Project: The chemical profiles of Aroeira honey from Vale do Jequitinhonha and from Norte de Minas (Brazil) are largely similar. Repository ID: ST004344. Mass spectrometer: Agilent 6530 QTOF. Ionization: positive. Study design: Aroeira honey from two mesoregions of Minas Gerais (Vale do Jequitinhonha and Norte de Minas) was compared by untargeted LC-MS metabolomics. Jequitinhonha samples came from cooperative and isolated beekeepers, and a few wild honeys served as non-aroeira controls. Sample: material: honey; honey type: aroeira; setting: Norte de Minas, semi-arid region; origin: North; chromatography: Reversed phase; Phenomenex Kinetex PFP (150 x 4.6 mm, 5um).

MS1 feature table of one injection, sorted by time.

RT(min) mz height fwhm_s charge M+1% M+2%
6.50 134.097 1.5e3 12 - - -
6.51 489.101 5.0e3 4 - - -
6.51 418.036 3.3e3 15 - - -
6.51 274.108 3.2e3 11 - - -
6.51 674.229 1.4e3 15 - - -
6.52 202.086 2.1e3 7 - - -
6.52 635.181 1.4e3 19 - - -
6.52 716.201 1.4e3 12 - - -
6.52 170.996 1.3e3 20 - - -
6.52 306.131 1.3e3 3 - - -
6.52 330.201 1.2e3 3 - - -
6.53 130.066 3.4e3 14 - - -
6.53 244.099 2.6e3 3 - - -
6.53 546.151 2.4e3 16 1 23 -
6.53 220.098 1.8e3 11 - - -
6.53 1006.364 1.7e3 8 - - -
6.53 192.102 1.5e3 9 - - -
6.53 386.087 1.5e3 10 - - -
6.54 699.232 4.8e3 11 - - -
6.54 144.079 3.2e3 13 - - -
6.54 412.092 2.4e3 8 - - -
6.54 507.163 2.0e3 27 - - -
6.54 190.087 1.8e3 13 - - -
6.54 678.244 1.3e3 10 - - -
6.54 529.205 1.3e3 6 - - -
6.55 150.091 2.8e3 14 - - -
6.55 248.091 2.2e3 5 - - -
6.55 293.174 1.9e3 6 - - -
6.55 190.085 1.8e3 6 - - -
6.55 420.034 1.7e3 14 - - -
6.55 1042.327 1.3e3 10 1 61 68
6.55 404.062 1.3e3 8 - - -
6.56 332.111 3.9e3 13 - - -
6.56 402.063 3.5e3 9 - - -
6.56 367.097 2.6e3 10 - - -
6.56 708.187 2.2e3 11 - - -
6.56 653.247 1.9e3 13 - - -
6.56 218.077 1.7e3 2 - - -
6.56 753.153 1.5e3 12 - - -
6.56 1074.269 1.5e3 9 1 66 -
